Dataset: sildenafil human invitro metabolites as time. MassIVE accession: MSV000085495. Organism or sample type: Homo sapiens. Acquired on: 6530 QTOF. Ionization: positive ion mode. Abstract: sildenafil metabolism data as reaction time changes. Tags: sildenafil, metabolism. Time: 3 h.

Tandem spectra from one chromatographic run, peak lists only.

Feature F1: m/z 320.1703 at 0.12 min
Dominant (> 60 %): [125.0574]
Major (25–60 %): [140.9188 145.9474 184.8912]
Minor (5–25 %): [117.0022 122.9346 122.9605 128.8770 155.8941 155.9246 186.1056 188.8991 214.8483 234.1340]

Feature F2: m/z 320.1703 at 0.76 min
Dominant (> 60 %): [100.9781]
Major (25–60 %): [176.9223 182.8911]
Minor (5–25 %): [100.0351 109.0233 125.0621 132.9617 172.8416 175.1522 191.0593 214.8690 297.0706 298.8176 301.1976 306.8069]

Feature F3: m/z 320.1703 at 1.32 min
Dominant (> 60 %): [122.9387]
Major (25–60 %): [154.8739 156.8917 172.8680 184.8990 202.9130]
Minor (5–25 %): [100.9350 101.0493 108.1050 123.0725 125.0564 128.9399 128.9910 138.9074 141.0711 157.8992 162.8383 176.9606 240.8735 275.9963 281.1560 296.8893]

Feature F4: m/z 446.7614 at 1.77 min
Dominant (> 60 %): [212.8510]
Major (25–60 %): [214.8474]
Minor (5–25 %): [174.8951 176.8975]

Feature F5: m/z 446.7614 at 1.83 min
Dominant (> 60 %): [212.8514]
Major (25–60 %): [174.8951 214.8475]

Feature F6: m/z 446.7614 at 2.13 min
Dominant (> 60 %): [212.8520]
Minor (5–25 %): [174.8932 214.8479]

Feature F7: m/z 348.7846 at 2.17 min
Dominant (> 60 %): [212.8509]
Minor (5–25 %): [214.8447 251.2883 339.7124]
Trace (≤ 5 %): [159.0773 225.1964 329.3149]

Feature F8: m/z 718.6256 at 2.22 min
Dominant (> 60 %): [212.8514 330.7734]
Minor (5–25 %): [174.8945 214.8490 332.7730 348.7868 448.6939 450.6941]

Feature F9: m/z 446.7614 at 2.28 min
Dominant (> 60 %): [212.8508]
Major (25–60 %): [214.8487]
Minor (5–25 %): [174.8925]

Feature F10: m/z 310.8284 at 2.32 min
Dominant (> 60 %): [134.9858 193.0680]
Major (25–60 %): [121.0600]
Minor (5–25 %): [118.9206 118.9480 122.1353 136.9293 151.9449 189.8204 201.2244 208.0078 214.8458 255.0497 261.9618 284.0304 305.0747]

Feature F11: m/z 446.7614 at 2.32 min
Dominant (> 60 %): [212.8501]
Major (25–60 %): [214.8498]
Minor (5–25 %): [174.8934]

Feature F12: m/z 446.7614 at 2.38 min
Dominant (> 60 %): [212.8519]
Minor (5–25 %): [174.8956 214.8452]

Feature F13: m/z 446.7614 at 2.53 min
Dominant (> 60 %): [212.8505 214.8479]
Major (25–60 %): [136.0763]
Minor (5–25 %): [104.0496 116.0717 147.0783 153.0751 174.9032 175.1553 176.8912 204.0599 213.0121 231.8583 232.8626 234.8298 234.9308 249.8683 311.1618]
Trace (≤ 5 %): [129.1026 211.0595 375.1971]

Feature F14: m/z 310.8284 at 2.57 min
Dominant (> 60 %): [118.9196]
Minor (5–25 %): [104.0926 134.8873 142.1155 168.8367 175.9410 184.8986 202.9278 223.0805]
Trace (≤ 5 %): [118.9625 137.0584 166.1566 169.1511 173.1277 188.8347 201.2485 212.8455 293.0472 300.2942]

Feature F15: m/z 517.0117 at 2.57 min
Dominant (> 60 %): [174.8999]
Major (25–60 %): [102.0507 147.1080 212.8528 214.8391 282.1747]
Minor (5–25 %): [101.0788 129.1327 146.0611 150.8683 176.8893 177.0111 198.9329 238.0884 252.7959 253.1591 253.2143 257.1115 336.7679 356.8463 388.6694 400.7811]

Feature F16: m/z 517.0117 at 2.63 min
Dominant (> 60 %): [174.8926]
Major (25–60 %): [166.0618 190.0550 212.8494 410.7970]
Minor (5–25 %): [118.0828 118.1082 152.1793 153.1019 205.1160 225.1791 234.8321 276.9279 297.2762 302.8519 322.8450 344.1231 344.9010 400.8023 400.8733 502.0966 503.1913]

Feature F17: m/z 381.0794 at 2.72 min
Dominant (> 60 %): [112.1112 202.9056]
Major (25–60 %): [129.1337 220.9206]
Minor (5–25 %): [113.1196 137.0694 138.0170 138.0494 154.8959 166.1008 166.9258 186.9129 204.0521 233.2486 246.9365 259.8720 264.8410 282.8774 371.0060]
Trace (≤ 5 %): [144.1444 252.7540 340.0378]

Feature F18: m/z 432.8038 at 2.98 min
Dominant (> 60 %): [198.8830 216.8988]
Major (25–60 %): [157.0571 212.8495 245.0872 245.9542 272.8613]
Minor (5–25 %): [136.0556 155.0787 176.1312 216.9655 220.0581 245.8757 250.8111 258.1481 270.8095 272.9342 296.8688 299.0794 330.8004 339.1708 388.0875]

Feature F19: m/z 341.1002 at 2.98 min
Dominant (> 60 %): [202.9077]
Minor (5–25 %): [102.9449 117.0680 140.9482 143.0872 184.8938 220.9185 269.8808]
Trace (≤ 5 %): [136.9433 227.8506 265.9240]

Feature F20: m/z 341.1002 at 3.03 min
Dominant (> 60 %): [201.9240 202.9130 220.9179]
Major (25–60 %): [127.0936 134.8933 136.9384 168.9446 198.8880 222.9194]
Minor (5–25 %): [100.0771 142.9428 142.9700 168.8981 172.1686 184.8998 191.9228 196.0391 200.9890 231.8598 232.9769 281.8344 330.9896]

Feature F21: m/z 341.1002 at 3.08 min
Dominant (> 60 %): [202.9088]
Major (25–60 %): [120.9540 160.9037 173.0684 178.0971]
Minor (5–25 %): [103.0683 110.0684 140.9249 144.9514 164.8638 176.8899 186.9180 200.9012 201.8941 201.9717 220.9109 222.8690 222.9098 223.9326 245.0913 282.8864 304.7850]

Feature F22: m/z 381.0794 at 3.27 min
Dominant (> 60 %): [220.9200]
Major (25–60 %): [115.0924 202.9026 214.0659 259.0974 286.8103]
Minor (5–25 %): [112.1135 113.9451 129.1347 144.0359 153.0988 164.8624 174.8737 190.1478 197.8765 214.8552 220.8536 232.8603 257.2741 284.7916 294.8588 330.3443]

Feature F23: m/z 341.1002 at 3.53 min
Dominant (> 60 %): [202.9084]
Major (25–60 %): [220.9196]
Minor (5–25 %): [128.8741 136.9327 160.9092 203.1456 222.9223]
Trace (≤ 5 %): [161.8915 264.8889]

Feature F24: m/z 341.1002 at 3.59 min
Dominant (> 60 %): [202.9058]
Major (25–60 %): [136.9302]
Minor (5–25 %): [115.0847 183.9029 184.8997 204.9131 220.9200 223.1035 244.8482 247.0992 258.8672 284.8325]
Trace (≤ 5 %): [134.8723 202.9825 203.2381 222.8587 262.7112]

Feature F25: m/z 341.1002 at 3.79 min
Dominant (> 60 %): [202.9067 220.9118]
Major (25–60 %): [110.0572 120.9524 137.0913 184.8995 198.8910 204.9120 222.8995 246.8677]
Minor (5–25 %): [110.1002 112.0820 120.9856 136.9461 142.9473 159.8935 162.8885 191.1398 192.8698 217.0975 220.9802 293.9869]

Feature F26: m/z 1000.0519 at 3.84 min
Dominant (> 60 %): [607.6774]
Major (25–60 %): [861.3571]
Minor (5–25 %): [183.1433 244.8492 369.2999 445.7817 462.8227 516.5923 573.9194 633.1186 636.9990 650.6964 690.8609 706.3945 725.5688 803.9951 829.1811 844.0795 845.0943 858.4011 858.5095 886.3479]

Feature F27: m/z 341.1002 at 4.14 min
Dominant (> 60 %): [220.9159]
Major (25–60 %): [140.9435 184.8952 188.0597 202.9091]
Minor (5–25 %): [136.9227 140.9174 150.9138 152.0337 164.9711 174.0713 180.8892 183.8416 215.9637 221.0250 222.9143 255.1504 286.8013]
Trace (≤ 5 %): [203.0726 204.9039 220.8366]

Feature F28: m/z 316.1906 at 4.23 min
Dominant (> 60 %): [107.0486 198.8858]
Major (25–60 %): [118.9184 119.0491 136.9299]
Minor (5–25 %): [102.9394 106.8651 134.8888 136.0511 140.0589 152.8951 154.8992 156.8972 156.9587 182.9104 202.9035 210.8583 214.8539 215.8561 216.8600 216.9006 264.8595]

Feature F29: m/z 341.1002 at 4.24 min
Dominant (> 60 %): [202.9106 220.9153]
Major (25–60 %): [160.9148 224.8469]
Minor (5–25 %): [100.9251 118.0821 140.9534 162.9112 200.9102 262.8753 266.8242]
Trace (≤ 5 %): [119.0944 188.9076 198.8844 203.1989 204.9037 228.9230]

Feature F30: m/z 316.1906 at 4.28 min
Dominant (> 60 %): [107.0487]
Major (25–60 %): [118.9188 136.9317 151.0735 163.9826 216.8511 282.8715]
Minor (5–25 %): [108.0562 119.0441 120.0495 120.0823 121.9534 130.0797 136.0469 137.0584 140.9519 198.8922 200.9169 218.8419]

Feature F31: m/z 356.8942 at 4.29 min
Dominant (> 60 %): [109.0271 192.1425 202.9095 254.8272 262.8672]
Major (25–60 %): [100.1017 120.9567 127.0344 160.9290 200.9167 203.0019 241.8677]
Minor (5–25 %): [109.0504 154.9074 157.1397 174.8796 178.9723 199.0322 200.0995 240.1892 262.8301 318.7332]

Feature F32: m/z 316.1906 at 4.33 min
Dominant (> 60 %): [107.0478 136.9284]
Major (25–60 %): [107.0994 108.0525 119.0500 120.9534 135.8876 136.8927 151.0707 152.9044 161.0841 178.8784 200.9168 202.9025 206.8192]
Minor (5–25 %): [118.9135 120.0466 126.8818 182.9144 214.8617 218.8586 264.8663]

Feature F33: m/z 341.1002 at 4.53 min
Dominant (> 60 %): [202.9085 220.9137]
Minor (5–25 %): [118.9224 140.9640 160.9077 162.9026 184.9087 221.8943 232.9114 263.9973 265.7216 267.1245 302.8582]
Trace (≤ 5 %): [198.8910 203.1660 204.7592]

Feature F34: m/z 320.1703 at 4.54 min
Dominant (> 60 %): [202.9100]
Minor (5–25 %): [102.9334 106.9487 129.0949 154.0729 172.8603 181.9788 182.9074 184.8933 197.8560 198.8902 199.8963 200.9150 214.8657 216.9101 220.9090 228.9056 282.8617]
Trace (≤ 5 %): [120.9303 241.0039]

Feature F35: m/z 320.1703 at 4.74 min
Dominant (> 60 %): [202.9106]
Major (25–60 %): [118.9191 169.8905 184.8977 220.9158 238.8698 260.8537]
Minor (5–25 %): [100.0414 112.9035 144.0836 159.8903 168.8981 178.9059 182.9055 194.1318 196.9402 196.9798 216.8921 244.8606 256.8307 263.1330 282.8828]

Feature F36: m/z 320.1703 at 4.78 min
Dominant (> 60 %): [202.9091]
Major (25–60 %): [120.9533 184.8967 200.9068]
Minor (5–25 %): [100.9174 100.9425 102.9585 112.0789 124.9147 153.8981 154.9067 168.8995 169.9001 180.9632 197.8585 202.9734 204.1699 214.8539 215.8605 220.9223 256.8291 274.8488]

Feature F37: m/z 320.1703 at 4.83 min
Dominant (> 60 %): [202.9121]
Major (25–60 %): [184.9087 203.0330]
Minor (5–25 %): [115.1352 120.9476 137.1664 150.9141 159.8939 160.8950 198.8898 200.9159 203.0720 214.8511 216.9176 220.9185 230.8802 232.8701]
Trace (≤ 5 %): [186.1516]

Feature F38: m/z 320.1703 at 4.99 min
Dominant (> 60 %): [202.9065]
Major (25–60 %): [130.0598 142.8860 182.9087]
Minor (5–25 %): [100.0507 102.9467 113.9685 118.9124 122.9124 125.0583 138.9976 140.9523 160.0734 160.9445 180.1251 184.9042 198.8893 200.9170 240.8288 258.8235 262.8772 300.0774]

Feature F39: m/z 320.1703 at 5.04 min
Dominant (> 60 %): [202.9071]
Major (25–60 %): [159.8954 180.8958 182.9037 220.9142]
Minor (5–25 %): [122.9438 125.0587 128.9419 136.9276 142.8957 152.9054 153.8973 215.8653 225.8233 236.0752 240.8317]
Trace (≤ 5 %): [120.9483 170.9190 198.9407 247.0853]

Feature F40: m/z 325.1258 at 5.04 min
Dominant (> 60 %): [202.9096 220.9133]
Major (25–60 %): [108.0830 136.9292 140.9505 144.9392 214.8491]
Minor (5–25 %): [184.8943 186.9063 187.2342 204.9062 206.8634 220.9902 223.1729 239.8691 254.8195 267.8431 274.8425]
Trace (≤ 5 %): [196.9001 215.8014]

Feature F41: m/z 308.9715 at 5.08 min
Dominant (> 60 %): [202.9103]
Major (25–60 %): [152.9017]
Minor (5–25 %): [122.9434 168.8980 214.8619 220.9145 232.8658]
Trace (≤ 5 %): [139.1168 184.8974 189.8687 211.2709 218.9598]

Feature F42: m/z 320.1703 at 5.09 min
Dominant (> 60 %): [202.9097]
Major (25–60 %): [159.8969]
Minor (5–25 %): [102.9444 136.9255 140.9573 159.9379 168.9114 169.9043 171.1665 184.8959 186.9212 187.1627 198.8874 200.9281 220.9207 222.8531 231.8606 234.8329 256.8300 305.8596]
Trace (≤ 5 %): [231.9074]

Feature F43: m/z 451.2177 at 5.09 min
Dominant (> 60 %): [120.0834]
Major (25–60 %): [143.1202]
Minor (5–25 %): [107.9700 134.0525 136.9277 214.8977 214.9469 231.8456 256.8542 259.8937 278.8147 278.8745 290.8092 303.8021 306.7978 312.8251 318.8376 321.8529 352.0627 388.7167]
Trace (≤ 5 %): [121.0839 146.0204]

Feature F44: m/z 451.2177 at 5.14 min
Dominant (> 60 %): [120.0785]
Major (25–60 %): [288.7942]
Minor (5–25 %): [121.0788 131.0451 139.0331 167.0930 269.7841 292.8820 294.8247 304.7939]
Trace (≤ 5 %): [142.9052 286.7858 288.7314]

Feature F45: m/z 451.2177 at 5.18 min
Dominant (> 60 %): [120.0796]
Major (25–60 %): [121.0836 215.8737 232.8575 304.7981]
Minor (5–25 %): [101.1188 110.0705 132.0762 143.1142 214.8585 216.8935 238.9596 249.8665 261.8109 274.0645 278.8655 289.7934 294.8260 302.0778 321.7523 338.8084 357.0596]

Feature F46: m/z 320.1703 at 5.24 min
Dominant (> 60 %): [202.9035]
Minor (5–25 %): [136.9291 139.0058 140.9553 142.9503 153.9086 162.9020 182.9187 184.9084 190.8514 197.8412 197.8887 204.9775 220.9243 256.8219]
Trace (≤ 5 %): [139.0417 260.8401]

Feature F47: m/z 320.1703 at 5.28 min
Dominant (> 60 %): [202.9075]
Minor (5–25 %): [103.0568 118.9199 119.0465 120.0629 121.8825 122.9567 129.0691 138.9763 150.0932 160.9084 172.9317 182.9183 184.8989 214.8557 217.0434 217.0827 220.9112 256.8361]
Trace (≤ 5 %): [227.1594]

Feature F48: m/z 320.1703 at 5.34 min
Dominant (> 60 %): [202.9059]
Major (25–60 %): [154.9008 218.8060 220.9168]
Minor (5–25 %): [104.0705 105.0087 115.0673 124.0345 125.0610 140.9552 180.8989 184.9061 184.9684 186.9144 200.9220 227.8993 246.1607 260.8982]
Trace (≤ 5 %): [203.2434 220.9773]

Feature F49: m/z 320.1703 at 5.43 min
Dominant (> 60 %): [202.9082]
Major (25–60 %): [136.9276 202.8695 215.8584]
Minor (5–25 %): [100.0457 120.9536 134.8892 136.9620 140.9511 142.9434 144.0773 148.8396 175.9282 183.9039 184.8983 190.8424 196.8638 203.1937 212.8637 220.9137 244.8721 274.8315]

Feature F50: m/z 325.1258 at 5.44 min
Dominant (> 60 %): [202.9098]
Major (25–60 %): [134.8872 138.9285 182.9111 186.9117 220.9250 244.8737]
Minor (5–25 %): [113.9773 123.8886 138.9662 178.8985 184.8895 192.8855 195.8591 204.9157 204.9830 246.9286 262.8692 264.8513]
Trace (≤ 5 %): [113.9980 136.8641 203.0705]

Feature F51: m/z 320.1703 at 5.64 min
Dominant (> 60 %): [202.9126]
Major (25–60 %): [103.9446]
Minor (5–25 %): [100.0421 101.0241 136.9236 144.9120 162.9189 183.9041 184.8972 200.9235 203.2445 215.8652]
Trace (≤ 5 %): [130.9063]

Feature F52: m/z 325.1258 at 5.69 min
Dominant (> 60 %): [202.9051]
Major (25–60 %): [184.8916 228.8989]
Minor (5–25 %): [101.0574 109.0246 117.0053 128.0550 132.9613 136.9303 137.0385 152.8994 164.9252 166.9838 169.8606 171.1675 193.0098 204.9096 212.8685 220.9206 299.2941]
Trace (≤ 5 %): [179.0680]

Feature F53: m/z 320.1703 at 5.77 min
Dominant (> 60 %): [202.9071]
Major (25–60 %): [220.9157 262.8942]
Minor (5–25 %): [122.9115 144.9184 153.0984 156.0693 158.9108 159.0744 160.8584 182.9141 184.8928 187.8732 189.8502 198.8942 200.9240 213.8734 217.8747 221.8910 249.8286]
Trace (≤ 5 %): [156.1125 186.8364]

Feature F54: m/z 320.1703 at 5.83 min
Dominant (> 60 %): [202.9086]
Minor (5–25 %): [140.9233 141.8854 144.0916 152.9042 158.0780 182.9039 186.9168 197.8513 198.8818 200.9297 220.9240]
Trace (≤ 5 %): [136.9227 182.9519 198.9430]

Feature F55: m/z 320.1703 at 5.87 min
Dominant (> 60 %): [202.9092]
Major (25–60 %): [184.8995 205.8121]
Minor (5–25 %): [100.0745 100.1049 119.0462 136.9244 140.9521 142.9517 156.9703 159.8989 186.9086 196.8744 197.0728 200.9233 201.9288 220.9169 228.8726 228.9068 240.8572 246.9067 260.8965]

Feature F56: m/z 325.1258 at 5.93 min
Dominant (> 60 %): [135.0449 186.9138 202.9046 220.9190]
Major (25–60 %): [118.9133 187.8721 200.9174 212.1069 245.9134]
Minor (5–25 %): [136.9312 152.9096 178.0583 184.9095 186.9668 204.1322 204.9098 225.8512 227.8589 232.8866 233.0749 271.1656 295.7581]

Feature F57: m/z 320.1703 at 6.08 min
Dominant (> 60 %): [202.9089]
Major (25–60 %): [100.0458 184.0103 214.8592]
Minor (5–25 %): [122.9540 136.9374 141.8853 183.9132 184.8853 184.9301 184.9775 215.0399 220.9219 260.9235 263.8757]
Trace (≤ 5 %): [176.0927 182.8722]

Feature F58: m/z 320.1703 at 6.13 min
Dominant (> 60 %): [128.9402 202.9092]
Major (25–60 %): [125.0580 168.9864 176.8720 182.9005 184.8958 212.9832 220.9170 256.8352]
Minor (5–25 %): [112.0711 140.9552 142.8980 152.9058 169.0161 178.0466 186.9034 200.9217 203.8076 205.2484 214.8449 215.8608]

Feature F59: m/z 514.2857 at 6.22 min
Dominant (> 60 %): [100.0498]
Major (25–60 %): [113.0749 136.9336 392.7647]
Minor (5–25 %): [112.0832 181.8672 219.1826 250.7711 284.1871 295.9826 304.7948 305.1947 363.7892 384.7632 403.7841 416.6710 473.1458]
Trace (≤ 5 %): [143.8147 144.0792 295.3365 348.8245]

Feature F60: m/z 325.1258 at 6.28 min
Dominant (> 60 %): [202.9023 209.8545]
Major (25–60 %): [122.9457 133.9096 152.8987 160.9092 163.0898 196.0564 204.9141 220.9136 232.8658]
Minor (5–25 %): [102.9544 111.0103 119.9194 137.0819 148.9248 152.9375 160.9397 196.9026 204.9506 247.3013 264.8780]

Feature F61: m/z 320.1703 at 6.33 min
Dominant (> 60 %): [202.9117]
Major (25–60 %): [159.8990 162.9006 184.8984 187.0269 194.8711 194.9749 212.8709 256.8312]
Minor (5–25 %): [100.0497 112.0760 122.9420 141.8819 168.8981 169.9074 198.8914 201.1240 220.9202 245.9624]
Trace (≤ 5 %): [130.8720 147.8959]

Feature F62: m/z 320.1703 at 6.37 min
Dominant (> 60 %): [202.9104]
Major (25–60 %): [184.9048]
Minor (5–25 %): [103.9586 137.0925 140.9307 154.9037 154.9262 159.8918 162.9768 186.9129 194.8603 202.9800 212.8526 220.9256 234.8616]
Trace (≤ 5 %): [159.9280 182.9182 200.9212 234.8959 243.0578]

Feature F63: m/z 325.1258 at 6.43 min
Dominant (> 60 %): [202.9064]
Major (25–60 %): [136.9293 152.9061 156.8880 174.8704 220.9208]
Minor (5–25 %): [128.8625 134.0559 176.8880 187.8741 199.1111 214.8595 221.0406 221.7477 221.7904 234.9266 262.8845 282.8874]
Trace (≤ 5 %): [118.9230 134.1070 265.1031 268.2485]
